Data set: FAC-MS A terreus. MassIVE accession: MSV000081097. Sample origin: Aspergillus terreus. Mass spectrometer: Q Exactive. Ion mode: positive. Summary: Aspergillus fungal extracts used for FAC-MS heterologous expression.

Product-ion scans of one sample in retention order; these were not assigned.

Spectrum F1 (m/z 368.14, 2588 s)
mz,intensity
95.0861,4
105.0340,6
120.0811,25
198.1281,4
249.0661,44
250.0695,4
277.0848,6
280.1083,31
281.1143,4
321.2577,5
322.1551,4
323.1181,6
336.1703,100
337.1757,14
339.2681,5
349.2527,5
351.1130,8
368.1393,74

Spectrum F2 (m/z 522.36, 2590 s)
mz,intensity
69.0707,10
86.0971,5
132.0447,7
158.0603,6
184.0736,100
198.0916,8
200.1073,24
322.1076,10
341.0921,25
369.0877,6
371.1028,8
386.0898,9
387.0979,18
391.1441,5
399.0982,14
409.1555,22
436.1425,7
437.1506,15

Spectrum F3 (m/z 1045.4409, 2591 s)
mz,intensity
184.0735,100
198.0913,7
200.1071,25
322.1076,12
341.0916,21
371.1031,8
386.0897,12
387.0978,44
397.1184,6
399.0979,20
409.1551,29
427.1659,7
436.1427,14
437.1503,39
439.1664,10
449.1505,9
455.1607,16
505.2133,8

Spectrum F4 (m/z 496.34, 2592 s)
mz,intensity
60.0453,12
86.0971,8
104.1076,65
184.0737,100
184.1125,5
212.1649,11
310.3105,9
328.3208,11
478.3312,5

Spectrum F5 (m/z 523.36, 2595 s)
mz,intensity
69.0707,41
132.0446,27
158.0602,25
184.0736,45
198.0916,33
200.1072,100
287.1180,20
322.1072,38
341.0919,97
342.0959,22
371.1024,30
386.0898,35
387.0976,80
399.0980,55
409.1553,79
410.1588,21
436.1426,24
437.1501,54

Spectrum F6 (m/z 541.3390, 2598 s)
mz,intensity
72.0816,9
143.1180,4
144.0445,7
148.0756,3
157.1022,4
171.1130,3
173.0964,4
175.1120,100
176.1153,9
184.1124,7
212.1071,8
243.1745,10
272.2011,35
273.2043,5
343.2383,16
357.2179,6
371.2330,9

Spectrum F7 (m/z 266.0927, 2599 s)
mz,intensity
95.0861,4
98.9847,9
109.1017,3
123.0807,3
145.0649,3
225.0660,15
247.1337,4
249.0660,100
250.0694,9
266.0926,43

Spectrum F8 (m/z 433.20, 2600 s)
mz,intensity
69.0706,15
98.9847,5
121.0287,4
134.0603,5
147.0441,14
152.0707,47
309.0757,100
310.0789,10
321.0754,19
365.1382,14
377.1382,27
378.1416,4
414.3008,3

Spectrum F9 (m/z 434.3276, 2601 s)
mz,intensity
69.0706,5
134.0602,12
147.0441,4
152.0707,100
153.0741,5
309.0757,14
310.0791,12
377.1382,3
378.1418,5

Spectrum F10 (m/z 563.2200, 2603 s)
mz,intensity
55.0551,3
83.0499,49
184.0737,16
198.0917,3
371.1030,3
420.1480,4
434.1273,15
435.1338,10
447.1365,5
448.1426,9
488.1744,10
503.1977,100
504.2010,19

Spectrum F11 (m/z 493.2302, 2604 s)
mz,intensity
69.0706,7
198.1279,13
200.0706,9
211.0503,7
240.1387,11
243.0765,8
255.0766,6
267.1494,6
268.1335,11
279.1130,13
280.1206,10
283.1443,6
284.1281,22
284.1515,7
297.1597,5
311.1389,100
312.1429,8
353.1493,15

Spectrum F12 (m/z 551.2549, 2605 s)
mz,intensity
184.1123,30
339.1129,28
353.0921,28
354.0994,23
355.1070,35
366.0996,93
367.1072,85
371.1027,48
372.1094,31
379.1078,39
384.1101,41
385.1180,47
397.1182,39
422.1631,100
423.1698,49
435.1711,38
440.1735,53
441.1812,33

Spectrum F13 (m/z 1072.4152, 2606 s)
mz,intensity
170.0965,25
184.0754,32
184.1124,36
250.0865,30
367.1075,42
379.1080,25
407.1402,50
419.1402,34
423.1352,47
434.1270,28
435.1353,100
445.1552,29
452.1377,65
453.1448,57
463.1661,23
465.1465,38
503.1951,26
521.2079,43

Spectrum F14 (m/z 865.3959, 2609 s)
mz,intensity
69.0707,11
147.0443,6
309.0759,100
310.0790,10
321.0757,17
365.1382,49
366.1415,6
377.1383,86
378.1418,10
433.2019,7

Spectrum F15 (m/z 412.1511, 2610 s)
mz,intensity
69.0707,4
95.0861,4
105.0340,9
109.1016,3
123.0807,6
225.1150,55
226.1185,4
249.0661,7
266.0563,4
278.1062,3
279.1128,20
280.1206,16
306.0872,26
321.1106,100
322.1136,8
353.1368,5

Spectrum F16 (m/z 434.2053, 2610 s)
mz,intensity
69.0707,22
147.0442,20
148.0475,3
152.0708,5
309.0760,100
310.0792,46
311.0814,4
321.0757,19
322.0791,9
365.1383,13
366.1417,8
377.1383,25
378.1418,17

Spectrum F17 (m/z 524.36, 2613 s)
mz,intensity
69.0707,11
86.0971,12
104.1075,72
105.1108,19
144.0446,86
145.0479,19
184.0736,100
185.0770,29
200.1073,13
212.1072,24
213.1107,10
341.0920,10
342.0958,8
387.0972,9
388.1010,8
409.1553,8
410.1587,7
437.1481,8

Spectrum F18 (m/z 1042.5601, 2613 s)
mz,intensity
86.0972,8
104.1075,64
184.0737,100
367.1077,10
407.1395,13
419.1394,7
423.1350,12
424.1402,8
434.1272,7
435.1349,23
436.1384,9
452.1378,14
453.1444,16
454.1482,7
463.1666,7
504.3456,10
521.2079,8
522.3561,13

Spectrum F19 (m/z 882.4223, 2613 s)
mz,intensity
69.0707,5
147.0443,3
309.0759,71
310.0793,7
321.0757,8
365.1382,63
366.1416,6
377.1384,100
378.1418,14
433.2020,19

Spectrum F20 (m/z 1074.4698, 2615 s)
mz,intensity
184.0745,6
184.1123,100
367.1081,8
381.0872,7
407.1393,11
409.1565,6
419.1404,7
423.1335,7
434.1280,5
435.1347,18
436.1387,7
437.1502,6
449.1503,6
452.1374,15
453.1445,14
463.1664,5
465.1454,6
521.2079,10

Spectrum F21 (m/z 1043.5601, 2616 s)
mz,intensity
86.0971,9
104.1075,70
144.0447,3
184.0736,100
185.0771,6
367.1075,4
407.1393,6
408.1428,3
423.1351,5
424.1402,4
434.1268,3
435.1349,11
436.1381,5
452.1379,6
453.1436,8
454.1479,3
504.3458,9
522.3561,10

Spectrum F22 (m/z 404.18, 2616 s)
mz,intensity
69.0707,5
120.0448,90
121.0480,4
198.1280,100
199.1314,9
225.1150,5
239.1182,16
256.1335,9
285.1362,15

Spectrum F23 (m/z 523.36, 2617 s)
mz,intensity
69.0707,4
86.0971,10
104.1075,68
105.1109,6
125.0002,3
144.0446,22
184.0736,100
185.0771,8
212.1073,7
436.1380,3

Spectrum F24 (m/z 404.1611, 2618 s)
mz,intensity
69.0707,4
97.0653,3
120.0447,91
121.0481,5
198.1279,100
199.1313,10
225.1151,6
239.1181,17
256.1334,9
257.1411,3
285.1361,19

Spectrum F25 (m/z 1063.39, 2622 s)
mz,intensity
144.0446,12
184.0739,17
212.1076,14
389.0902,12
392.0778,22
417.0862,16
435.1331,16
436.1384,14
437.1428,15
446.1246,14
453.1435,12
454.1469,15
455.1490,11
461.1489,16
474.1198,100
475.1253,28
487.1272,11
543.1888,26

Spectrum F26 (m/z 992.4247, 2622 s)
mz,intensity
104.1077,3
120.0448,98
184.0738,4
239.1182,100
240.1221,6
267.1131,26

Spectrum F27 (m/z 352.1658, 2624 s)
mz,intensity
69.0707,4
74.0972,3
81.0706,2
95.0863,3
97.0655,3
109.1017,2
121.1015,2
123.0808,2
268.1081,4
284.1035,7
284.1281,2
296.1033,60
297.1069,7
309.1470,2
311.1387,2
324.1700,2
337.1418,3
352.1655,100

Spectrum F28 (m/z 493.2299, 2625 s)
mz,intensity
69.0707,6
198.1281,17
200.0711,9
211.0504,6
240.1384,10
243.0768,7
255.0769,8
267.1495,6
268.1336,15
279.1133,16
280.1210,9
283.1440,6
284.1287,21
284.1518,7
297.1596,6
311.1393,100
312.1427,8
353.1497,17

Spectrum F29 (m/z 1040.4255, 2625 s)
mz,intensity
194.0603,20
208.0759,18
250.0865,18
367.1073,37
395.1033,18
407.1397,48
419.1401,26
423.1349,41
425.1500,20
434.1271,30
435.1350,100
445.1558,22
452.1375,70
453.1453,77
463.1664,31
465.1458,33
503.1973,27
521.2076,54

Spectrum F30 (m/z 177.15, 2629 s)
mz,intensity
59.0500,79
107.0861,4
121.1015,6
149.0236,100
150.0268,7

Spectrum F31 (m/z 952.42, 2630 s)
mz,intensity
69.0708,10
182.0962,11
208.0760,72
222.0918,11
224.1073,13
234.0917,30
250.0860,15
309.0758,81
365.1382,74
377.1386,100
407.1395,16
433.2018,18
435.1351,22
447.1358,13
448.1433,12
452.1390,10
485.1860,15
503.1973,47

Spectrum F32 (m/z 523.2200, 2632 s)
mz,intensity
60.0816,3
86.0971,10
104.1075,67
105.1108,4
125.0001,3
144.0446,9
184.0735,100
185.0769,7
196.1124,3
212.1072,5
224.1072,3
226.0501,4

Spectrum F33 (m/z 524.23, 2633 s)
mz,intensity
69.0707,5
86.0972,10
104.1076,70
105.1109,18
144.0447,22
175.1121,5
184.0737,100
184.1124,9
185.0771,26
186.0779,4
196.1125,8
212.1074,15
213.1109,4
224.1073,9
226.0502,11
252.0660,6
294.1128,6
505.3492,4

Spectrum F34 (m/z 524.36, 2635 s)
mz,intensity
86.0972,12
104.1076,69
105.1109,19
144.0447,21
175.1121,7
184.0737,100
184.1124,12
185.0771,32
186.0779,6
196.1125,12
212.1074,18
213.1109,7
224.1073,12
225.1108,6
226.0502,15
227.0538,6
252.0660,8
294.1128,8

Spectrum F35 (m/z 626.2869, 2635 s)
mz,intensity
355.1079,25
366.1002,57
367.1076,64
379.1084,69
408.1115,53
409.1177,21
417.1606,27
421.1199,18
422.1642,25
423.1709,49
424.1066,100
425.1132,27
435.1715,56
437.1147,48
442.1162,19
443.1255,24
455.1252,35
493.1761,17

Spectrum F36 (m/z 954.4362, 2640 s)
mz,intensity
69.0707,14
184.0735,17
208.0761,26
234.0915,13
309.0758,85
365.1388,67
377.1386,100
381.0880,14
391.1450,14
393.1234,27
409.1541,11
419.1398,46
433.2022,20
436.1424,40
437.1504,67
449.1512,31
463.1656,12
505.2141,54

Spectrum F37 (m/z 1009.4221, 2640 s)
mz,intensity
182.0965,20
208.0759,66
234.0916,37
365.1277,17
381.0874,38
382.0940,19
391.1442,37
393.1238,55
394.1294,19
409.1553,20
419.1398,91
421.1558,18
431.1402,19
436.1425,81
437.1502,100
449.1505,49
450.1561,16
505.2127,74

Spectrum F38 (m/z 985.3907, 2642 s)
mz,intensity
69.0707,24
208.0761,60
215.0704,18
234.0919,32
365.1282,18
381.0876,27
391.1452,34
393.1246,50
394.1283,17
409.1555,18
419.1400,89
421.1552,18
436.1426,70
437.1503,100
445.1671,20
449.1509,58
463.1706,21
505.2132,94

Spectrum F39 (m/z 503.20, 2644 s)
mz,intensity
182.0968,38
194.0968,21
196.1125,23
208.0761,100
222.0917,33
224.1073,26
234.0917,75
250.0867,24
391.1445,10
393.0876,11
406.1310,12
407.1394,17
431.1399,10
435.1346,16
447.1350,14
448.1420,15
449.1497,23
503.1977,19

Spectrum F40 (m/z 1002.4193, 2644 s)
mz,intensity
175.1120,14
208.0758,9
215.0706,30
243.0654,28
255.0656,13
261.0760,10
361.1796,10
377.1023,25
379.1906,13
393.1292,12
419.1398,16
436.1427,11
437.1504,21
445.1655,32
449.1514,9
463.1761,100
464.1793,9
505.2144,18

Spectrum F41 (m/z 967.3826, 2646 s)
mz,intensity
69.0707,20
175.1120,45
215.0705,100
243.0657,75
255.0656,32
261.0756,32
361.1789,18
377.1021,43
379.1918,19
389.1030,21
393.1322,9
419.1404,25
436.1438,14
437.1505,33
445.1655,43
463.1763,76
505.2144,25
647.2476,10

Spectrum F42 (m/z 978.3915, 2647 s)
mz,intensity
175.1119,11
215.0704,18
243.0655,14
255.0652,9
261.0758,7
361.1797,10
369.2791,16
377.1024,18
379.1901,7
389.1025,6
393.1341,7
445.1657,21
463.1761,100
464.1802,13
505.2131,76
506.2168,30
521.2076,29
522.2116,10

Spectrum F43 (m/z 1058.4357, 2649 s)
mz,intensity
194.0604,24
365.0925,19
367.1074,37
395.1031,21
407.1400,53
419.1401,38
423.1350,47
425.1501,21
434.1276,31
435.1350,100
437.1508,29
445.1559,28
452.1377,83
453.1451,74
463.1659,29
465.1458,33
503.1975,27
521.2080,64

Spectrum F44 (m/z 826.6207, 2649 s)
mz,intensity
81.0706,7
95.0861,4
123.1171,4
135.1170,4
137.1326,4
149.1327,4
175.1119,4
175.1485,4
313.2164,5
323.2733,33
324.2766,4
333.2589,4
341.2836,14
351.2680,64
352.2715,8
369.2788,100
370.2823,12
387.2895,5

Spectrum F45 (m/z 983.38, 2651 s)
mz,intensity
105.0704,26
175.1116,16
208.0758,18
215.0705,50
243.0655,27
261.0756,20
377.1024,15
407.1031,17
421.1194,16
433.1193,17
445.1655,15
450.1224,58
451.1305,19
461.1503,28
462.1582,18
463.1305,22
463.1765,26
519.1918,100

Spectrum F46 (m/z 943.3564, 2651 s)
mz,intensity
175.1119,31
215.0704,100
243.0654,66
255.0652,27
261.0762,29
361.1796,28
367.1077,25
377.1031,35
407.1399,30
435.1348,68
436.1393,28
445.1647,37
452.1375,61
453.1442,81
463.1750,90
465.1459,27
521.2083,48
522.2119,26

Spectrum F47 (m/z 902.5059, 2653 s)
mz,intensity
175.1120,8
215.0704,16
243.0655,13
255.0656,8
261.0758,8
361.1795,7
377.1024,16
379.1902,6
389.1026,5
389.1747,4
393.1347,5
421.1647,4
445.1656,25
463.1761,100
464.1800,10

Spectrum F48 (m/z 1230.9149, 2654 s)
mz,intensity
313.2164,3
323.2730,19
341.2833,12
351.2675,46
352.2712,6
369.2780,100
370.2820,11
387.2900,4

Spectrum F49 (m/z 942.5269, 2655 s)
mz,intensity
72.0816,32
194.0602,30
215.0705,55
243.0654,35
272.2012,39
367.1072,33
407.1398,48
419.1401,28
423.1341,41
434.1265,34
435.1349,100
445.1582,41
452.1374,99
453.1450,96
463.1700,60
465.1454,41
503.1979,28
521.2078,80

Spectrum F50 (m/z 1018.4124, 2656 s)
mz,intensity
175.1119,26
215.0706,46
243.0653,28
367.1076,40
377.1027,25
395.1028,19
407.1399,45
419.1385,25
423.1348,33
425.1508,21
434.1279,29
435.1352,84
445.1624,44
452.1373,73
453.1453,76
463.1753,100
465.1460,30
521.2076,66

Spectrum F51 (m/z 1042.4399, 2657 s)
mz,intensity
250.0865,20
367.1075,38
407.1396,48
419.1400,29
423.1348,42
424.1406,19
425.1501,20
434.1272,29
435.1349,100
436.1394,24
437.1507,22
445.1559,18
452.1376,62
453.1447,69
463.1663,25
465.1458,24
503.1977,20
521.2081,35

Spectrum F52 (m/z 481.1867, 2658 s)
mz,intensity
69.0707,10
175.1121,20
187.0757,8
215.0706,100
243.0656,53
255.0656,17
261.0761,20
333.1121,7
333.1849,8
335.0551,9
361.1799,17
365.1022,9
377.1022,15
379.1907,14
389.1028,7
393.1337,9
445.1657,7
463.1764,9

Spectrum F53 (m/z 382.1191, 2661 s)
mz,intensity
105.0340,100
106.0374,4
134.0603,40
249.0661,84
250.0697,8
338.1288,4
364.1079,12
382.1188,28

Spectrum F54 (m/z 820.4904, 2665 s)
mz,intensity
69.0707,20
327.1130,9
355.1077,34
367.1079,11
371.1028,100
372.1059,12
382.0955,9
383.1030,91
395.1041,13
421.1551,15
423.1712,10
433.1565,9
438.1583,44
439.1658,62
451.1662,38
465.1822,10
507.2290,48
508.2314,9

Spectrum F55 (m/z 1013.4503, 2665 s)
mz,intensity
327.1129,18
343.1077,8
355.1073,38
367.1077,8
370.0944,9
371.1026,100
372.1060,11
382.0948,13
383.1029,73
384.1055,8
395.1035,9
421.1555,11
423.1714,8
438.1584,37
439.1660,41
451.1663,23
465.1818,10
507.2287,22

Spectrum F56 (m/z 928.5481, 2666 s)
mz,intensity
69.0707,14
327.1124,10
355.1073,35
367.1082,8
370.0945,7
371.1025,100
382.0953,11
383.1028,97
395.1035,15
420.1479,6
421.1554,16
423.1712,14
433.1559,7
438.1582,46
439.1659,72
451.1661,43
465.1818,15
507.2287,67

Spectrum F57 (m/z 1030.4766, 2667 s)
mz,intensity
327.1127,11
355.1075,33
367.1076,8
370.0950,7
371.1025,100
372.1059,9
382.0952,11
383.1029,88
384.1062,8
395.1033,12
421.1558,15
423.1715,10
433.1555,8
438.1586,42
439.1662,55
451.1664,34
465.1821,11
507.2290,47

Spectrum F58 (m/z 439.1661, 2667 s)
mz,intensity
69.0707,16
158.0603,4
169.0611,11
198.1282,3
327.1129,27
328.1163,4
337.1786,6
342.1003,4
343.1080,19
355.1078,19
369.0874,12
370.0935,17
371.1028,100
372.1066,15
383.1031,27
384.1060,6
421.1555,5
439.1661,16

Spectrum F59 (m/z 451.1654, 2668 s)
mz,intensity
69.0707,21
97.0654,18
123.0806,14
130.0655,14
170.0603,35
208.0758,15
327.1127,100
339.1126,52
355.1073,91
367.1070,23
382.0948,58
383.1028,33
395.1033,27
395.1760,44
405.1603,14
423.1711,16
433.1548,23
451.1662,64

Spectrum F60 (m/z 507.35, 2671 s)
mz,intensity
69.0707,32
327.1126,28
343.1075,12
355.1077,37
356.1109,8
369.0876,7
370.0950,10
371.1027,100
372.1063,18
382.0950,11
383.1028,60
384.1061,12
395.1037,7
395.1757,8
421.1552,10
438.1584,26
439.1652,21
451.1660,11
